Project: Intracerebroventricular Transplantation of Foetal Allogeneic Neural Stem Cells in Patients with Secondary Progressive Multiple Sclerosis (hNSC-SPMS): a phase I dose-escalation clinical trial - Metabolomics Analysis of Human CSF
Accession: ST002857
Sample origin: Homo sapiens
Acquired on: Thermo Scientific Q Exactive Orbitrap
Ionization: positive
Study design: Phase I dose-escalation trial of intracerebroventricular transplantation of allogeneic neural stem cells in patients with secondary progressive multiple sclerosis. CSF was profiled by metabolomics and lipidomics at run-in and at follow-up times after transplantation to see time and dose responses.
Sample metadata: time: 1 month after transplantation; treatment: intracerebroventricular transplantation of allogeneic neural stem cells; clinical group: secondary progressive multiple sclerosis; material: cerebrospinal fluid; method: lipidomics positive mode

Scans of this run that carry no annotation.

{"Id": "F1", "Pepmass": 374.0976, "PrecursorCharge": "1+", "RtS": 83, "peak_list": [[59.0594,109],[59.9917,113],[91.0581,1000],[92.0571,206],[93.0550,239],[287.0077,200],[288.0092,302],[358.0659,149]]}

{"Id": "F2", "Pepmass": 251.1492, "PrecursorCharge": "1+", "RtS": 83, "peak_list": [[75.0448,42],[88.0103,35],[94.9771,30],[101.0269,32],[135.0803,69],[149.0452,76],[167.0554,1000],[169.0344,41],[209.1027,224],[220.7694,33]]}

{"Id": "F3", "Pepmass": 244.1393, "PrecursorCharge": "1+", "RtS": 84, "peak_list": [[56.0332,24],[101.0093,73],[119.0192,1000],[124.0245,42],[137.0296,657],[142.0350,634],[160.0457,336],[161.0659,870],[179.0764,792],[184.0816,80],[208.9333,27],[228.0513,30]]}

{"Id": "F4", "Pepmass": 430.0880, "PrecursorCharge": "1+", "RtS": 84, "peak_list": [[50.9734,472],[91.0580,995],[100.0545,629],[127.8301,692],[199.9476,694],[264.9064,633],[329.9998,676],[360.0287,1000]]}

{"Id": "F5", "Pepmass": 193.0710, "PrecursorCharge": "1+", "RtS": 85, "peak_list": [[166.8443,189],[169.0349,607],[169.0516,1000]]}

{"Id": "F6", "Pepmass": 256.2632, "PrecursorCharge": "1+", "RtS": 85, "peak_list": [[69.4225,256],[84.3970,230],[100.5407,294],[122.5244,264],[201.8294,260],[256.2636,1000]]}

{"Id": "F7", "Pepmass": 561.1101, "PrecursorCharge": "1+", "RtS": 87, "peak_list": [[91.1212,368],[121.1244,329],[133.8293,369],[144.8719,501],[183.9635,377],[227.9460,333],[488.1118,420],[561.1133,1000]]}

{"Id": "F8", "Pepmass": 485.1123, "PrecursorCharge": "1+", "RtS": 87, "peak_list": [[54.1665,705],[55.0522,724],[155.8073,1000]]}

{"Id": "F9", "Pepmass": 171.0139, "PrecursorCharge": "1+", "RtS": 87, "peak_list": [[72.0452,774],[89.0715,1000],[162.8178,546]]}

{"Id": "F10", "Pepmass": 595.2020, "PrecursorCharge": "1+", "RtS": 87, "peak_list": [[59.0612,810],[117.0686,800],[149.8277,837],[205.8848,732],[274.9136,733],[468.9810,1000],[569.0856,889]]}

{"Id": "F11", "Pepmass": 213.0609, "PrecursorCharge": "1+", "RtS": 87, "peak_list": [[52.5589,350],[57.8364,315],[58.5219,315],[62.8765,326],[62.9618,331],[76.3587,358],[82.6523,417],[171.0151,519],[171.0309,1000]]}

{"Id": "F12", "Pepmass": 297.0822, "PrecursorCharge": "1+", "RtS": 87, "peak_list": [[73.0476,95],[91.0581,242],[225.0427,143],[227.0223,25],[265.0196,52],[266.9985,217],[281.0507,310],[283.0305,1000],[285.0108,23]]}
